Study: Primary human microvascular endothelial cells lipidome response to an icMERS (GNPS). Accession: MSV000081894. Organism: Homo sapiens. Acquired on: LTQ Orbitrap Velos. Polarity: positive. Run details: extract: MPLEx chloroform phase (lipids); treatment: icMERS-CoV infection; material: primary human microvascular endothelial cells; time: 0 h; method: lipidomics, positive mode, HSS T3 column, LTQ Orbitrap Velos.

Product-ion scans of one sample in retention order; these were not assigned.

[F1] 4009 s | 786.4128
124.9994  3; 184.0731  100; 313.2733  10; 339.2890  2; 395.3513  12; 474.3701  2; 786.4124  13

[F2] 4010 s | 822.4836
184.0241  98; 425.3175  6; 436.5019  4; 462.4241  3; 467.4494  32; 473.4496  3; 495.4461  70; 521.4761  33; 522.7658  4; 523.5913  22; 549.4950  95; 551.6791  8; 556.5765  3; 563.6293  6; 577.5052  47; 605.6387  100; 633.7692  12; 636.3229  3; 637.4942  8; 642.8572  4; 659.7982  3; 681.7228  13; 682.8255  3; 692.4565  4; 696.9709  4; 735.7629  4; 759.8020  11; 762.8798  6; 763.8946  5; 764.8152  7; 779.7501  14; 786.9274  4; 787.8071  13; 791.3322  7; 804.7261  47; 805.7451  21

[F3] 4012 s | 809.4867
97.1005  4; 99.0856  3; 109.1010  8; 184.0730  100; 185.0766  10; 186.0760  4; 188.0049  4; 204.8905  4; 243.1869  4; 293.1113  3; 297.3398  3; 307.1091  4; 363.1706  20; 375.1730  7; 389.1818  4; 403.2019  5; 440.9150  3; 459.8615  3; 594.1197  3

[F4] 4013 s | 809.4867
184.0623  35; 185.1146  11; 363.1334  21; 419.1696  40; 420.3552  8; 448.4440  9; 453.5391  7; 475.3869  30; 479.2896  7; 501.2222  7; 507.4857  13; 509.4866  8; 515.5385  9; 529.3778  11; 535.5493  14; 557.4959  7; 585.2925  8; 634.6829  10; 641.6799  8; 667.6632  63; 668.6933  82; 697.6183  8; 711.7432  8; 749.7516  16; 750.7523  15; 751.8259  15; 752.6358  19; 753.6965  100; 755.9072  8; 765.7581  14; 766.6929  8; 773.9168  12; 790.8182  53; 791.8392  74; 792.6493  28; 799.8781  8

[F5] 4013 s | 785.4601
184.1371  19; 265.2658  2; 308.3561  6; 323.2862  3; 335.2756  3; 339.8252  8; 340.9642  8; 342.0395  34; 343.1019  13; 389.4711  20; 390.4577  34; 392.4677  22; 408.5029  100; 411.4992  24; 472.4996  3; 502.5737  4; 505.1900  3; 515.7492  3; 516.5621  4; 558.7826  4; 641.7700  2; 644.8546  5; 668.7827  3; 669.7805  5; 673.0421  3; 683.7553  3; 709.9449  3; 725.9237  6; 727.9047  9; 729.7886  4; 739.9778  5; 743.8558  4; 749.8970  4; 766.8159  42; 767.8839  85; 768.5992  80

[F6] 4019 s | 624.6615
267.3146  17; 268.3056  16; 300.3690  53; 301.3381  3; 323.4006  17; 324.3711  21; 325.3410  4; 338.4068  4; 356.4099  100; 357.3860  7; 605.7004  8; 606.7156  19; 607.6725  5

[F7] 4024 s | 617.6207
95.0850  33; 97.1007  22; 109.1009  52; 111.0802  9; 111.1165  25; 113.0593  44; 121.1009  12; 123.0801  14; 123.1166  57; 125.1321  15; 127.0752  15; 135.1163  9; 137.0958  18; 137.1323  42; 141.0907  15; 149.1324  10; 151.1114  13; 151.1478  40; 155.1065  31; 165.1270  12; 165.1635  21; 169.1222  17; 179.1428  15; 179.1794  16; 183.1378  16; 193.1584  10; 193.1945  12; 197.1534  18; 207.1741  9; 211.1688  11; 221.1899  12; 225.1846  12; 235.2052  9; 239.2003  14; 599.6127  29; 617.6271  100

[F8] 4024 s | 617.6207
165.1503  5; 169.1308  4; 179.1792  4; 197.1487  6; 207.1960  5; 211.1593  6; 225.1510  8; 239.2925  8; 253.1790  9; 267.2672  11; 281.2884  12; 295.3150  10; 309.2792  14; 323.3350  13; 337.3531  12; 351.3387  13; 365.3809  14; 379.3245  11; 407.4334  14; 421.4160  11; 435.4632  9; 449.4277  11; 463.5024  8; 477.5179  10; 491.4586  11; 505.4927  9; 519.6093  7; 533.5925  9; 543.5709  5; 547.5917  9; 559.6509  6; 561.5450  12; 571.6946  8; 581.6234  11; 599.0468  9; 599.6827  100

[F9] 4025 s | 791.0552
124.9992  2; 184.0730  100; 185.0765  11; 186.0774  4; 605.5480  11

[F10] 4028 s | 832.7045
184.0786  100; 185.0159  22; 186.0268  8; 354.9841  2; 524.6469  4; 691.7239  13; 814.8478  6

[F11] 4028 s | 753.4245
340.0231  21; 361.4072  39; 362.3749  4; 364.2683  6; 365.3771  6; 378.2637  3; 379.4238  100; 389.3097  4; 390.3798  4; 392.3685  15; 393.4500  9; 612.6640  3; 696.0840  5; 696.7089  28; 697.7055  22; 708.9099  2; 718.7507  3; 734.6712  13; 735.7476  44; 736.4982  40

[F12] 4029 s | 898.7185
184.0130  100; 504.3606  4; 615.5652  3; 616.5365  7; 634.6342  5; 713.7202  17; 835.7578  4; 839.0488  5; 840.8514  4; 863.0078  3; 879.9469  9; 880.9040  19; 881.8478  3

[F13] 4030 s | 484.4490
483.3400  1; 483.4385  21; 484.2373  1; 484.2675  1; 484.3006  1; 484.3337  1; 484.4491  100; 484.5584  1; 484.5907  1; 484.6532  1; 484.6873  1

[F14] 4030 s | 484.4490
427.4258  100; 428.4389  94

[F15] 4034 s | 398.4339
311.3641  100; 312.3422  7; 328.3869  88; 338.4008  13; 380.4624  3

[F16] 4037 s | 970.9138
353.3262  12; 393.3580  10; 439.5114  10; 465.3584  13; 467.4615  18; 481.3449  12; 491.2134  12; 493.4635  11; 497.3888  9; 509.3799  10; 530.7152  10; 547.4512  8; 609.5693  8; 613.6497  16; 645.1578  8; 670.6193  8; 687.6976  11; 688.6703  12; 812.5761  13; 814.7020  20; 825.5981  10; 829.8558  14; 840.9119  9; 858.7457  10; 883.0648  9; 910.9515  24; 911.9288  18; 912.9294  19; 925.0506  10; 935.0533  15; 935.9188  20; 937.0074  9; 951.4683  9; 953.0258  100; 953.9893  26; 962.2350  8

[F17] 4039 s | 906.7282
184.0361  14; 221.0563  2; 266.9850  5; 281.0289  8; 295.0321  2; 324.9244  2; 340.9736  17; 341.9594  2; 355.0840  55; 356.1098  4; 359.0511  4; 429.0797  100; 430.0652  12; 503.2251  6; 577.1925  3; 765.7346  4; 888.2184  2; 889.1094  9; 890.1237  2

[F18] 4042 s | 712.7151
233.1201  2; 411.3326  7; 412.4874  14; 413.3933  12; 437.4555  5; 439.4549  10; 440.4796  2; 441.5001  2; 453.6532  4; 467.5440  6; 495.5447  2; 523.5401  3; 550.6174  2; 551.6266  5; 565.6398  3; 578.6487  3; 579.6207  18; 581.7716  3; 586.6180  5; 600.6165  9; 601.7395  3; 611.8398  5; 629.8334  5; 649.9102  2; 653.8313  4; 654.8590  7; 655.6934  10; 656.6391  100; 657.6347  7; 659.6210  3; 663.8761  3; 676.8132  3; 677.7991  4; 694.8215  30; 695.7458  17

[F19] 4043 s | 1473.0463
574.5251  32; 599.6779  12; 754.4674  19; 758.8804  12; 762.9058  15; 823.7574  15; 826.8346  28; 839.5465  14; 845.8561  21; 846.5555  23; 847.9547  29; 849.5677  37; 850.6329  12; 853.6166  20; 854.5066  27; 869.6508  33; 870.6096  43; 871.5314  100; 872.5076  75; 873.3459  29; 874.7338  24; 875.5956  12; 876.5667  15; 879.4733  45; 880.5588  72; 897.6045  78; 898.5669  94; 900.7803  16; 924.8822  12; 1003.1975  21; 1113.1158  12; 1272.9441  12; 1413.6310  13; 1455.1490  21; 1456.1835  13; 1466.9613  17

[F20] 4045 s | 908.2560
124.9993  4; 147.0652  3; 149.0445  10; 184.0730  100; 185.0766  10; 207.0320  3; 221.0838  16; 222.0845  3; 223.0805  3; 225.0428  7; 239.0940  4; 266.9980  2; 281.0500  10; 282.0498  3; 283.0480  2; 285.0092  5; 299.0610  6; 300.0614  3; 341.0163  13; 342.0169  5; 343.0154  6; 355.0693  14; 356.0695  6; 357.0662  8; 359.0276  9; 360.0282  4; 361.0247  5; 400.9829  3; 415.0385  2; 429.0869  3; 431.0861  3

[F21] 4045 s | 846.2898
124.9997  3; 147.0655  6; 149.0447  19; 167.0552  3; 184.0731  100; 185.0767  5; 207.0320  10; 221.0840  44; 225.0427  27; 239.0947  13; 281.0506  18; 295.1025  10; 299.0615  11; 355.0695  5; 369.1201  3

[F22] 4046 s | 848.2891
124.9997  6; 147.0654  11; 149.0445  35; 150.0436  3; 151.0411  5; 167.0554  4; 184.0730  100; 185.0764  13; 207.0320  16; 208.0319  4; 209.0109  3; 221.0838  58; 222.0846  14; 223.0808  12; 225.0425  47; 226.0426  10; 227.0383  8; 239.0943  18; 240.0931  4; 241.0909  3; 281.0504  21; 282.0511  6; 283.0484  8; 285.0099  2; 295.1017  2; 299.0615  16; 300.0609  5; 301.0574  6

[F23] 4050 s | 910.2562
184.0985  8; 185.1154  4; 267.0478  5; 268.9659  5; 281.1133  5; 282.0842  5; 283.0766  10; 285.0645  4; 341.0060  16; 342.0837  17; 343.0126  19; 344.0932  7; 345.0895  6; 355.0635  30; 356.0396  28; 357.0381  48; 358.0570  18; 359.0632  14; 429.0605  37; 430.0678  49; 431.0760  100; 432.1003  40; 433.1194  33; 505.2241  6; 507.1385  5; 578.9705  4; 608.4705  4; 768.8124  6; 847.3182  4; 851.8054  9; 858.7313  4; 863.7824  4; 874.8029  8; 891.9248  30; 892.9807  35; 893.7211  5

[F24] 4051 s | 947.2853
491.5660  12; 550.5477  21; 599.6655  18; 600.6697  18; 601.7061  33; 613.6184  41; 614.7595  14; 615.6718  26; 649.0593  11; 649.6748  16; 651.5554  24; 657.7510  11; 763.8136  17; 769.8003  10; 771.7299  20; 817.9271  17; 830.8428  27; 831.8286  13; 867.2373  10; 871.2927  11; 875.9126  11; 876.8408  14; 877.8378  15; 884.9671  27; 888.8201  16; 889.8552  23; 892.7339  12; 894.8542  15; 895.8281  20; 898.9597  11; 912.0735  24; 912.9243  37; 913.8635  31; 929.9528  98; 930.9379  100; 931.9084  30

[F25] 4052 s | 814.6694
184.0464  15; 266.2702  2; 294.3190  3; 313.2601  10; 339.2546  6; 364.2448  27; 392.2544  59; 392.9271  2; 395.2857  4; 420.3311  14; 423.3917  21; 448.3326  5; 451.3907  14; 474.3423  10; 476.3839  34; 495.3992  4; 502.3676  100; 503.0809  3; 523.4190  2; 629.5558  26; 673.6446  13; 795.8787  8; 796.7310  41; 797.7719  2

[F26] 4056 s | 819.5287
184.0336  6; 321.9506  17; 445.4439  55; 463.4409  100; 634.6171  7; 800.8513  5; 801.9377  14; 802.5744  13

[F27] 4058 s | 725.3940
202.2068  3; 253.9895  47; 255.0170  23; 256.0453  4; 333.3481  27; 339.9415  24; 351.3213  100; 361.3006  6; 362.3844  5; 364.3411  28; 365.2565  14; 426.5142  3; 454.4011  5; 481.3918  6; 482.5585  5; 494.5328  3; 508.5055  4; 524.7261  7; 567.7220  3; 585.7579  3; 608.7301  4; 623.5359  5; 643.6887  3; 665.7792  3; 666.6734  4; 667.7479  6; 668.8411  4; 669.6616  30; 689.6651  3; 690.6763  3; 692.7653  3; 697.8430  4; 706.1884  4; 706.8096  31; 707.7160  66; 708.4100  70

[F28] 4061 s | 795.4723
184.0434  4; 340.0612  19; 393.3984  2; 403.4227  46; 421.4440  100; 654.6370  7; 738.7520  4; 739.6196  8; 776.9186  7; 777.9348  27; 778.5618  21

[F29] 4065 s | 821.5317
184.1433  7; 291.3636  3; 321.9810  19; 323.0280  10; 323.9867  15; 347.3503  4; 349.3661  5; 445.4785  47; 446.4841  28; 447.4694  56; 461.4658  3; 462.3839  3; 463.5141  100; 464.5255  55; 465.4741  94; 497.4363  3; 537.2167  3; 547.4822  5; 550.4838  3; 566.0001  3; 636.6380  6; 663.8693  3; 709.6248  3; 723.6047  3; 734.6674  4; 761.8218  8; 762.7874  5; 765.6703  14; 775.7739  5; 777.1771  3; 789.8652  5; 793.7330  3; 802.2318  6; 803.0081  21; 803.8484  40; 804.6138  58

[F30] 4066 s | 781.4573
277.2086  2; 339.9509  17; 389.3970  41; 390.3092  2; 392.3781  3; 393.3888  3; 406.7928  8; 407.4454  100; 723.8190  2; 725.6031  12; 746.4108  3; 762.5988  7; 763.8220  32; 764.4874  25
